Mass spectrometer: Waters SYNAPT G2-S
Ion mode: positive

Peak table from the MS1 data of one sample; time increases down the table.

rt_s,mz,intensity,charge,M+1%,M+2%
213,388.394,4.8e2,-,-,-
213,407.166,4.7e2,-,-,-
214,372.237,2.2e3,-,-,-
214,147.044,1.9e3,-,-,-
214,471.089,1.2e3,1,24,-
214,149.060,6.9e2,-,-,-
215,305.303,1.0e3,-,-,-
215,493.280,1.0e3,1,37,-
215,154.086,9.6e2,-,-,-
215,269.149,9.5e2,-,-,-
215,268.117,8.3e2,-,-,-
215,306.965,6.9e2,-,-,-
216,319.175,8.3e2,-,-,-
216,835.243,7.0e2,-,-,-
217,334.338,1.4e3,-,-,-
217,229.155,1.3e3,-,-,-
217,213.087,9.6e2,-,-,-
217,190.049,7.2e2,-,-,-
217,305.160,5.6e2,-,-,-
218,165.066,1.3e3,-,-,-
218,140.107,9.9e2,-,-,-
218,199.063,8.4e2,-,-,-
218,197.079,5.7e2,-,-,-
218,687.193,5.0e2,-,-,-
218,295.077,4.8e2,-,-,-
218,267.133,4.7e2,-,-,-
219,166.106,6.0e2,-,-,-
219,273.048,5.0e2,-,-,-
219,158.458,4.8e2,-,-,-
220,266.150,9.3e2,-,-,-
220,485.047,8.2e2,-,-,-
220,290.150,7.3e2,-,-,-
220,324.229,7.3e2,-,-,-
220,198.072,7.0e2,-,-,-
220,223.133,4.9e2,-,-,-
220,142.086,4.9e2,-,-,-
221,197.117,9.9e2,-,-,-
221,158.405,6.3e2,-,-,-
222,302.149,1.0e3,-,-,-
222,285.123,1.0e3,-,-,-
223,256.104,2.2e3,-,-,-
223,760.211,8.1e2,1,59,-
223,158.453,5.3e2,-,-,-
223,158.431,5.0e2,-,-,-
223,469.071,4.6e2,-,-,-
224,267.058,1.3e3,1,14,-
224,151.039,1.1e3,-,-,-
224,138.102,9.5e2,-,-,-
224,112.112,9.2e2,-,-,-
224,125.034,6.5e2,-,-,-
224,158.135,5.6e2,3,29,-
224,158.329,5.2e2,-,-,-
224,158.410,5.1e2,-,-,-
225,158.081,1.2e3,-,-,-
225,189.052,5.4e2,-,-,-
226,237.148,2.6e3,1,15,-
226,135.080,2.2e3,1,11,-
226,162.055,1.6e3,-,-,-
226,191.045,1.1e3,-,-,-
226,455.168,7.9e2,-,-,-
226,322.939,7.6e2,-,-,-
226,439.192,6.5e2,-,-,-
226,513.187,5.8e2,-,-,-
226,434.238,5.0e2,-,-,-
226,244.118,4.7e2,-,-,-
228,217.097,1.0e3,1,23,-
228,287.091,7.8e2,-,-,-
228,319.134,7.7e2,-,-,-
228,155.045,7.6e2,-,-,-
228,343.149,6.6e2,-,-,-
228,111.063,5.4e2,-,-,-
229,335.110,1.0e3,-,-,-
229,423.162,9.5e2,1,23,-
229,179.118,6.3e2,-,-,-
229,363.162,5.5e2,-,-,-
229,163.039,5.1e2,-,-,-
229,471.065,5.1e2,-,-,-
229,114.091,4.6e2,-,-,-
230,209.055,1.9e3,1,15,-
230,379.136,1.4e3,1,32,12
230,167.070,9.6e2,-,-,-
230,319.137,9.2e2,-,-,-
230,179.045,6.5e2,-,-,-
230,121.101,6.3e2,-,-,-
230,154.061,6.2e2,-,-,-
230,158.427,5.6e2,-,-,-
230,286.079,5.0e2,-,-,-
231,103.054,7.3e2,-,-,-
232,177.164,2.2e3,1,14,-
232,137.060,1.1e3,-,-,-
232,411.199,9.1e2,1,15,-
232,427.172,8.0e2,-,-,-
232,399.126,7.7e2,1,40,-
232,147.044,6.7e2,-,-,-
232,163.040,5.3e2,-,-,-
232,158.437,4.9e2,-,-,-
233,201.066,1.3e3,1,18,-
233,685.209,7.6e2,-,-,-
233,244.079,7.5e2,-,-,-
233,507.112,5.5e2,-,-,-
